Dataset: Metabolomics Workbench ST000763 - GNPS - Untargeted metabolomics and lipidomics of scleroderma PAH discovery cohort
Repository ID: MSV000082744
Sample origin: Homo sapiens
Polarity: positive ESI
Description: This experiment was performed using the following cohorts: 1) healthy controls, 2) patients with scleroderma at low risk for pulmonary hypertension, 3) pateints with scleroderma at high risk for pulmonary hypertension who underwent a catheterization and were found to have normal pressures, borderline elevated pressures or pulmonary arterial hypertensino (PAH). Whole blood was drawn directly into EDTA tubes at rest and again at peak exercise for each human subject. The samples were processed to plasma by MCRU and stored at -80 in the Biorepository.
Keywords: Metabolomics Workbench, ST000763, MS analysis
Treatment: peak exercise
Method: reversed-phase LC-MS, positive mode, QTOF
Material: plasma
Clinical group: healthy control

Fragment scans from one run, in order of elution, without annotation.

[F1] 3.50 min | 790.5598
{"peak_list": [[790.5539,100.0],[773.4492,0.6],[772.5469,12.5],[686.5545,0.6],[650.4486,0.6],[639.3311,0.5],[184.0728,12.0]]}

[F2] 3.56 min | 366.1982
{"peak_list": [[366.2006,27.3],[349.2960,4.9],[279.0925,100.0],[241.1109,4.1],[223.1057,7.1],[201.0472,14.0],[109.1039,9.7],[88.1133,43.2]]}

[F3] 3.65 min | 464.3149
{"peak_list": [[464.3129,27.1],[447.2847,100.0],[429.3711,5.4],[423.3238,8.2],[181.0255,8.5],[165.0911,8.3],[74.0986,18.9]]}

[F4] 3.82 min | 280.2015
{"peak_list": [[263.1542,28.7],[252.1866,7.0],[245.1381,6.9],[239.0813,6.9],[238.2168,10.3],[238.1583,49.6],[220.0111,16.4],[219.0261,13.1],[210.1216,25.7],[206.0890,19.1],[202.0478,75.1],[201.0426,37.2],[197.1678,9.3],[197.1439,9.3],[197.0998,18.7],[196.1761,9.3],[196.1077,37.2],[193.1328,12.3],[179.0729,14.8],[169.1033,23.1],[160.0359,42.0],[159.9995,47.6],[159.0319,33.5],[158.9985,35.5],[154.0617,12.4],[150.0273,100.0],[149.0238,83.1],[137.0337,11.7],[136.0569,15.5],[127.0957,7.5],[113.0619,20.0],[99.9786,11.1],[98.9764,86.5],[89.1172,18.8],[88.1141,32.4],[54.9876,6.6]]}

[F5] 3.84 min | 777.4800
{"peak_list": [[777.4790,100.0],[742.4416,11.9],[704.3893,21.8],[686.3663,4.4],[648.3273,54.2],[630.3189,7.6],[592.2824,2.7],[592.2570,6.2],[524.2747,23.9],[468.2116,8.8],[346.1748,3.3],[306.1060,2.7],[219.1740,53.2],[217.1600,7.8],[179.1063,11.8],[163.1102,5.2]]}

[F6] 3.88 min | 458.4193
{"peak_list": [[458.4199,76.7],[441.3204,4.8],[398.2962,37.9],[397.2969,5.3],[381.2968,5.3],[88.1129,100.0]]}

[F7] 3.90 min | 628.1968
{"peak_list": [[628.1952,80.1],[611.3258,6.1],[611.1702,5.5],[593.1573,7.5],[445.1200,27.4],[429.0912,14.7],[371.1010,100.0],[355.0698,84.0],[341.0180,16.9],[297.0840,7.7],[281.0506,16.0],[266.9998,15.2],[241.0747,4.0],[238.1521,4.7],[223.0641,23.9],[207.0314,6.1]]}

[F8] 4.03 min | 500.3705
{"peak_list": [[500.3680,100.0],[483.4431,10.8],[483.3595,6.9],[483.3362,8.4],[483.3080,3.6],[483.1908,2.4],[465.4350,7.0],[465.4171,10.6],[465.3335,2.3],[465.3110,2.6],[465.2899,26.1],[465.1082,2.3],[449.2501,2.3],[447.4178,46.9],[442.2742,2.3],[442.2060,2.3],[417.1830,10.0],[415.2744,3.3],[414.2784,2.2],[413.2704,5.5],[398.3022,2.2],[383.2159,3.2],[374.9851,2.1],[374.9644,14.2],[346.9539,7.1],[253.1728,2.6],[210.9884,8.1],[196.9791,8.4],[194.9535,3.0],[192.9844,3.6],[178.9645,3.6],[177.1687,2.2],[175.1334,3.6],[109.0719,3.4],[102.1284,32.8],[88.1134,13.6]]}

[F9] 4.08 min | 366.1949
{"peak_list": [[349.3040,6.9],[349.2446,4.1],[284.2930,6.0],[283.1826,7.3],[282.1772,4.1],[279.0941,100.0],[223.1118,8.6],[201.0465,12.2],[88.1139,44.4]]}

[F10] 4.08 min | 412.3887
{"peak_list": [[395.3893,60.1],[395.2608,7.5],[377.3614,5.5],[377.3381,9.2],[371.2924,7.3],[353.1725,7.1],[348.3202,7.1],[325.2925,36.1],[325.1937,6.8],[308.2578,6.6],[228.2301,17.6],[223.0994,5.7],[208.1676,8.2],[193.1943,5.3],[181.1161,8.5],[150.0232,5.8],[149.1385,4.6],[100.1120,40.1],[89.1174,6.8],[88.1134,100.0]]}

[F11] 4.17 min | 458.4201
{"peak_list": [[458.4219,83.2],[423.3771,5.8],[417.2688,4.0],[398.2968,59.6],[397.2997,10.8],[285.1661,12.1],[173.0414,5.1],[88.1137,100.0]]}

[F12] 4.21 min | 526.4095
{"peak_list": [[526.4070,100.0],[509.4417,6.5],[509.4034,13.2],[413.2703,8.8],[341.1743,5.7],[327.1817,29.6],[221.1366,5.3],[177.0902,81.5],[133.0657,7.9],[102.1351,4.4]]}

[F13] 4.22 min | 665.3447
{"peak_list": [[665.3462,100.0],[605.4325,3.0],[603.4404,3.4],[580.4694,2.3],[580.4465,1.1],[553.3340,1.2],[545.2578,9.5],[531.3091,1.4],[531.2779,5.1],[441.1920,8.7],[429.1906,10.0],[413.1885,1.1],[411.1771,12.7],[395.1890,2.1],[369.2325,2.3],[307.1178,6.5],[279.1203,8.1],[251.1342,1.4],[237.1628,26.5],[235.1480,10.9],[133.0646,17.3],[119.0852,15.0]]}

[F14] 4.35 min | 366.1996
{"peak_list": [[366.1987,35.5],[282.1803,6.0],[279.0928,100.0],[223.1086,8.2],[201.0474,10.7],[88.1129,46.5]]}

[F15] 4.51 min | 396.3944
{"peak_list": [[396.3936,83.1],[379.3137,14.8],[379.2957,6.3],[338.3383,7.8],[295.1901,8.9],[102.1262,4.2],[88.1167,5.9],[59.0632,100.0]]}

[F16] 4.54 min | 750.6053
{"peak_list": [[690.3864,7.0],[413.2675,100.0],[184.0726,11.4]]}

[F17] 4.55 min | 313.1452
{"peak_list": [[313.1456,38.7],[271.1311,4.8],[239.0677,6.7],[212.1366,6.3],[205.0835,21.6],[149.0245,100.0],[121.0265,8.8],[91.0557,93.9],[88.1150,5.4]]}

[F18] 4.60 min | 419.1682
{"peak_list": [[419.1631,100.0],[363.1022,5.8],[337.1848,3.9],[307.0325,3.2],[293.1757,13.7],[281.1197,3.1],[275.1625,15.8],[217.1477,2.7],[167.0330,4.6],[149.0230,63.4],[127.1485,14.8],[85.1031,13.7],[71.0871,22.1],[57.0727,8.0]]}

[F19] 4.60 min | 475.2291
{"peak_list": [[475.2280,62.3],[419.1654,100.0],[418.1588,23.2],[417.1591,11.0],[363.1038,8.8],[362.1020,5.4],[361.0980,4.5],[147.0189,7.0]]}

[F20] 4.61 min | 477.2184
{"peak_list": [[477.2212,7.1],[417.1591,100.0],[361.0963,35.1],[335.1774,51.2],[305.0333,15.2],[279.1146,24.5],[271.2050,17.0],[223.0513,13.8],[215.1426,8.4]]}

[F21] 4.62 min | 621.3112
{"peak_list": [[621.3065,100.0],[565.2456,38.7],[509.1830,49.2],[453.1211,19.4],[433.1530,5.4],[397.0593,5.1],[335.1769,15.0],[297.1241,2.2],[279.1141,12.9],[271.2054,10.6],[243.1742,2.1],[223.0512,10.8],[215.1428,4.4]]}

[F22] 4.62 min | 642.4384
{"peak_list": [[642.4387,13.6],[625.4083,16.9],[625.3187,100.0],[624.3217,4.4],[569.2556,12.4],[513.1947,11.4],[512.1917,8.1],[505.3497,6.2]]}

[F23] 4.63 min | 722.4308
{"peak_list": [[722.4255,100.0],[621.3093,50.1],[565.2436,2.9],[509.1861,3.8],[102.1281,49.8]]}

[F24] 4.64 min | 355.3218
{"peak_list": [[338.3442,100.0],[337.3075,55.6],[321.3095,10.9],[303.3048,12.7],[294.9799,5.6],[267.2764,10.6],[199.0676,11.0],[123.1192,6.3],[109.1053,4.2],[83.0870,4.4],[71.0863,7.9],[69.0741,4.7]]}

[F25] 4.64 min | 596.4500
{"peak_list": [[596.4521,76.9],[579.4976,16.3],[561.4861,12.2],[561.4285,5.7],[543.4677,5.6],[543.3988,10.8],[441.3699,10.0],[417.3707,100.0],[399.3968,7.7],[398.3838,8.7],[397.3760,4.8],[151.0740,33.1]]}

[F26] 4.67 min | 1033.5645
{"peak_list": [[1033.5659,100.0],[643.2881,80.7],[413.2654,43.4]]}

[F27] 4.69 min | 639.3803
{"peak_list": [[624.3216,5.5],[623.9467,4.2],[622.3110,100.0],[621.3102,7.4],[566.2487,35.1],[565.2469,11.4],[510.1868,24.8],[509.1834,16.7],[454.1255,11.9],[453.1214,6.2],[336.1803,10.9],[335.1767,8.9],[280.1174,6.2],[279.1139,7.0],[272.2087,6.7],[271.2053,5.5],[223.0510,5.6]]}

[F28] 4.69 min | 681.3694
{"peak_list": [[681.3729,12.5],[621.3077,100.0],[565.2469,46.0],[509.1837,41.5],[453.1222,13.7],[335.1772,14.6],[279.1145,9.1],[271.2058,8.4],[223.0513,6.1]]}

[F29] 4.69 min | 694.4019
{"peak_list": [[694.3991,100.0],[621.3087,5.8],[579.5350,12.6],[509.1862,1.1],[184.0753,2.0],[74.0982,11.9]]}

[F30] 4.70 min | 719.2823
{"peak_list": [[719.2778,100.0],[701.5557,7.5],[184.0734,61.6]]}
